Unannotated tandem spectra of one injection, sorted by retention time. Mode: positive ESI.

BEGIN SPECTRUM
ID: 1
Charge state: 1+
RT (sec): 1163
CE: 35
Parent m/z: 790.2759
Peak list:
598.131,22;
631.243,36;
653.140,24;
657.358,23;
659.064,69;
660.175,36;
715.506,25;
724.918,24;
732.006,31;
752.175,100;
768.492,68;
771.537,19;
772.674,75;
773.298,22
END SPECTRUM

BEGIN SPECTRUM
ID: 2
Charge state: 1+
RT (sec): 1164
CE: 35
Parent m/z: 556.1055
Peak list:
162.084,5;
410.115,100
END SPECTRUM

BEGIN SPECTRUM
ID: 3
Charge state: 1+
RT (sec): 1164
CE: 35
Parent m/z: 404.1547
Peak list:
162.081,7;
207.246,9;
225.133,100;
242.121,10;
294.927,6;
302.149,15;
306.088,6;
307.344,40;
374.007,16;
385.992,15;
387.200,31;
388.062,48
END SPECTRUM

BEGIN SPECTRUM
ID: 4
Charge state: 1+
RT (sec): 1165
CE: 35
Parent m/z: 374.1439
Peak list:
164.024,4;
177.133,18;
179.180,4;
189.941,3;
195.139,100;
202.041,8;
211.953,2;
224.257,3;
308.147,6;
338.884,11;
344.260,7;
345.999,2;
355.795,19;
356.870,40
END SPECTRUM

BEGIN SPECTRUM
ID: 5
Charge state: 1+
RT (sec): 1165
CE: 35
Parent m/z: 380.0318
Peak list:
311.949,100
END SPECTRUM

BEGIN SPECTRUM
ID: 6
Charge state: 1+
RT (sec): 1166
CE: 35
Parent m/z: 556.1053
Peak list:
162.159,2;
409.993,100
END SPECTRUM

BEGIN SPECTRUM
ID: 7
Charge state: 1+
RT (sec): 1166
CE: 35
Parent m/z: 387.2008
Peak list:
161.088,5;
163.117,3;
165.133,4;
189.186,11;
207.191,100;
225.109,16;
340.991,4;
363.275,2;
367.110,7;
369.158,20
END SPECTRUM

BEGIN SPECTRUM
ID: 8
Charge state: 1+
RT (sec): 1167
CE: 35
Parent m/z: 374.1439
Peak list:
145.188,8;
164.158,6;
177.137,6;
188.898,5;
195.088,100;
242.993,10;
297.277,5;
308.850,6;
311.298,6;
328.913,13;
339.218,6;
342.153,7;
356.147,86;
356.860,72
END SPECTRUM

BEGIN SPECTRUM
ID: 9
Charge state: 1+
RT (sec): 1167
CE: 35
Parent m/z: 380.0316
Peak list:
311.947,100
END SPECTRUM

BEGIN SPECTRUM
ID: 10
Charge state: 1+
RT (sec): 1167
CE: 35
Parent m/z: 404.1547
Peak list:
195.143,28;
207.221,29;
282.278,17;
307.312,6;
315.321,17;
359.913,11;
362.982,41;
372.241,15;
376.452,15;
386.675,100;
388.088,22;
389.127,17
END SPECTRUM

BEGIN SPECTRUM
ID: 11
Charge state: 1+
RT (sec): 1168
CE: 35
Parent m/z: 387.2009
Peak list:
149.142,10;
161.048,5;
189.159,8;
207.156,100;
224.949,35;
340.976,2;
363.229,3;
368.346,23;
369.052,30;
378.146,4
END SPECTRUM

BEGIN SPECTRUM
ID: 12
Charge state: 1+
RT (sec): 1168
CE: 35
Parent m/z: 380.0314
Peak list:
311.916,100
END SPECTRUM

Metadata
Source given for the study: Brassica oleracea var. capitata
Mass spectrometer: LTQ-FT (Thermo Fisher Scientific)
This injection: tissue: leaf; cultivar: Hatukoi; organism: Brassica oleracea var. capitata
Project: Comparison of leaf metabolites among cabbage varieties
